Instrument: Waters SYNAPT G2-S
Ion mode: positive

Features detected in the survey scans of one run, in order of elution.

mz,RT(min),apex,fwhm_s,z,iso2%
194.117,4.44,2.0e2,10,-,-
331.215,4.45,1.6e2,1,-,-
447.269,4.46,1.5e2,2,-,-
171.113,4.47,2.5e2,2,-,-
388.178,4.50,1.6e2,3,-,-
205.162,4.51,2.2e2,1,-,-
157.974,4.52,2.8e2,6,-,-
477.262,4.52,1.6e2,5,-,-
331.211,4.53,1.5e2,5,-,-
301.285,4.53,1.6e2,3,-,-
98.962,4.54,1.4e2,2,-,-
187.126,4.55,1.5e2,3,-,-
198.160,4.55,1.4e2,2,-,-
171.151,4.55,1.5e2,2,-,-
111.984,4.55,1.4e2,3,-,-
139.122,4.56,2.7e2,1,-,-
513.308,4.56,1.4e2,4,-,-
448.249,4.57,1.4e2,2,-,-
59.061,4.57,1.4e2,2,-,-
333.144,4.58,1.3e2,1,-,-
331.217,4.58,2.9e2,1,-,-
194.116,4.58,1.8e2,2,-,-
492.280,4.59,1.8e2,3,-,-
447.264,4.59,2.5e2,1,-,-
256.964,4.60,2.8e2,4,-,-
240.231,4.60,2.5e2,7,-,-
262.981,4.60,1.8e2,2,-,-
154.977,4.60,1.4e2,7,-,-
448.253,4.61,2.3e2,5,-,-
149.023,4.61,1.3e2,3,-,-
325.212,4.62,2.0e2,1,-,-
139.122,4.62,2.8e2,1,-,-
173.985,4.62,2.4e2,2,-,-
114.948,4.62,1.9e2,2,-,-
301.283,4.62,1.6e2,2,-,-
421.237,4.63,2.0e2,1,-,-
159.970,4.63,1.5e2,5,-,-
291.138,4.63,2.3e2,1,-,-
98.961,4.64,1.4e2,5,-,-
157.975,4.64,2.8e2,3,-,-
194.116,4.64,1.4e2,2,-,-
175.626,4.64,1.4e2,2,-,-
180.979,4.65,1.4e2,1,-,-
513.310,4.66,2.0e2,1,-,-
230.248,4.66,1.8e2,2,-,-
187.124,4.67,2.0e2,2,-,-
301.286,4.67,1.7e2,2,-,-
291.138,4.68,2.3e2,2,-,-
180.979,4.69,1.8e2,1,-,-
125.107,4.69,2.0e2,1,-,-
256.963,4.69,2.5e2,2,-,-
157.975,4.69,2.5e2,3,-,-
447.272,4.69,1.7e2,3,-,-
279.093,4.73,2.0e2,7,-,-
448.255,4.73,2.0e2,4,-,-
170.131,4.74,2.0e2,3,-,-
301.284,4.74,1.7e2,1,-,-
229.050,4.74,1.3e2,1,-,-
491.271,4.74,2.9e2,1,-,-
124.024,4.74,1.4e2,2,-,-
256.963,4.74,1.8e2,1,-,-
59.061,4.75,2.0e2,1,-,-
492.278,4.77,2.2e2,3,-,-
448.253,4.77,2.1e2,2,-,-
159.969,4.77,1.3e2,5,-,-
171.148,4.78,2.6e2,2,-,-
129.103,4.79,2.2e2,2,-,-
173.984,4.79,2.3e2,4,-,-
59.062,4.79,1.5e2,1,-,-
279.092,4.80,1.8e2,3,-,-
104.992,4.80,1.6e2,2,-,-
192.160,4.81,1.3e2,2,-,-
150.113,4.81,2.4e2,2,-,-
111.984,4.81,1.4e2,5,-,-
262.982,4.82,1.5e2,2,-,-
171.149,4.82,2.6e2,1,-,-
175.627,4.82,1.4e2,3,-,-
331.212,4.84,1.6e2,2,-,-
448.250,4.84,1.4e2,2,-,-
199.181,4.85,1.3e2,5,-,-
301.282,4.85,2.4e2,2,-,-
325.156,4.85,1.3e2,3,-,-
446.262,4.85,1.7e2,2,-,-
388.178,4.87,1.3e2,2,-,-
477.260,4.88,1.8e2,2,-,-
513.309,4.88,1.3e2,5,-,-
240.232,4.88,2.0e2,2,-,-
124.024,4.89,1.7e2,2,-,-
331.212,4.89,1.3e2,5,-,-
157.974,4.89,2.7e2,8,-,-
448.256,4.89,2.6e2,3,-,-
492.278,4.89,2.6e2,4,-,-
279.090,4.89,1.9e2,1,-,-
421.235,4.89,1.3e2,2,-,-
447.271,4.90,1.9e2,2,-,-
786.230,4.90,1.4e2,4,-,-
463.245,4.90,1.3e2,4,-,-
139.122,4.91,2.1e2,1,-,-
129.102,4.91,1.9e2,3,-,-
256.963,4.92,1.9e2,6,-,-
